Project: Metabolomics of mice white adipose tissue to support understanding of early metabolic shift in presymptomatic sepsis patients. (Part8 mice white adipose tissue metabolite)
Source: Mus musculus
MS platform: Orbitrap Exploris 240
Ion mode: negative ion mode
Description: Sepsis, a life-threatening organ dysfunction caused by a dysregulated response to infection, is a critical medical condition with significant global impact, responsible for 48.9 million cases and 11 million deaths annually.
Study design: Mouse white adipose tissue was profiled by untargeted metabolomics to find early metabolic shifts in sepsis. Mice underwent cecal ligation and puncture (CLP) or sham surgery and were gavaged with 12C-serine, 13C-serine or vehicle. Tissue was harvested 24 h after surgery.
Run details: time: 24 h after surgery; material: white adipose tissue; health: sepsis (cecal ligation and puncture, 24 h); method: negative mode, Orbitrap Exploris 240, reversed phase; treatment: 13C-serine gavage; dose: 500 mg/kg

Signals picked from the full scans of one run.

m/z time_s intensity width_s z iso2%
384.874 792 3.7e4 9 - -
766.694 792 3.2e4 6 - -
157.863 792 3.2e4 16 - -
257.905 792 2.9e4 5 - -
452.923 792 2.8e4 5 - -
179.903 792 2.8e4 9 - -
233.890 793 4.0e4 45 - -
451.808 793 3.7e4 33 - -
117.000 793 3.2e4 7 - -
672.780 794 4.8e4 15 - -
343.893 794 3.1e4 11 - -
860.677 794 3.7e4 7 - -
256.867 795 4.1e4 9 - -
330.827 795 3.2e4 18 - -
426.103 795 3.2e4 17 - -
630.764 795 2.9e4 7 - -
127.942 796 4.2e4 26 - -
437.814 796 4.0e4 17 - -
259.872 796 4.0e4 9 - -
130.984 796 3.7e4 62 - -
201.867 796 3.4e4 4 - -
367.877 796 3.3e4 13 - -
556.720 796 3.0e4 11 - -
223.901 797 1.3e5 11 - -
241.914 797 7.2e4 5 - -
174.926 797 4.8e4 34 - -
266.896 797 3.9e4 47 - -
260.902 797 3.4e4 15 - -
237.959 797 2.8e4 6 - -
219.951 797 1.3e5 14 - -
246.908 797 3.8e4 22 - -
541.824 797 3.8e4 45 - -
114.949 797 3.2e4 13 - -
264.889 798 3.6e4 15 - -
678.797 798 3.2e4 5 - -
748.723 798 4.8e4 6 - -
350.858 798 3.5e4 17 - -
100.953 798 3.3e4 16 - -
244.884 799 4.0e4 25 - -
357.922 799 3.8e4 21 - -
611.717 799 3.5e4 8 - -
394.817 799 2.8e4 6 - -
206.855 800 5.0e4 60 - -
557.871 800 4.8e4 34 - -
199.887 800 4.3e4 55 - -
617.767 800 4.1e4 22 - -
426.829 800 4.1e4 43 - -
257.920 800 3.7e4 32 - -
355.850 800 3.4e4 13 - -
238.858 800 4.2e4 36 - -
507.876 800 3.6e4 13 - -
216.870 800 3.3e4 11 - -
793.691 800 3.2e4 11 - -
223.901 801 1.2e5 4 - -
231.871 801 4.8e4 165 - -
320.834 801 4.2e4 20 - -
308.864 801 4.0e4 11 - -
778.711 801 3.8e4 9 - -
302.874 802 3.8e4 11 - -
463.890 802 3.7e4 7 - -
343.893 802 3.7e4 14 - -
166.994 802 3.6e4 53 - -
292.883 802 3.2e4 7 - -
667.704 802 3.2e4 20 - -
363.882 802 3.0e4 7 - -
133.907 802 1.5e5 7 - -
219.951 802 1.1e5 4 - -
124.891 802 5.3e4 72 - -
256.867 802 3.9e4 16 - -
582.881 802 3.6e4 21 - -
214.880 802 2.9e4 6 - -
193.997 802 2.9e4 5 - -
102.934 803 7.8e4 9 - -
306.908 803 3.4e4 7 - -
223.901 804 1.1e5 3 - -
349.903 804 4.7e4 28 - -
535.807 804 3.5e4 7 - -
530.792 804 3.5e4 11 - -
168.836 804 3.5e4 17 - -
494.817 804 3.3e4 3 - -
333.864 804 3.0e4 14 - -
294.954 804 5.0e4 18 - -
624.707 804 3.7e4 18 - -
348.839 804 3.4e4 31 - -
450.843 804 3.2e4 21 - -
208.977 804 3.2e4 12 - -
493.819 804 3.0e4 9 - -
403.849 804 3.0e4 20 - -
248.922 804 2.9e4 5 - -
261.889 804 2.8e4 18 - -
164.895 805 4.4e4 153 - -
228.897 805 3.4e4 9 - -
344.864 805 3.3e4 12 - -
219.951 806 1.1e5 3 - -
241.914 806 3.8e4 6 - -
579.813 806 3.7e4 27 - -
643.780 806 3.6e4 6 - -
561.865 806 3.5e4 5 - -
191.946 806 3.4e4 12 - -
260.902 806 3.3e4 6 - -
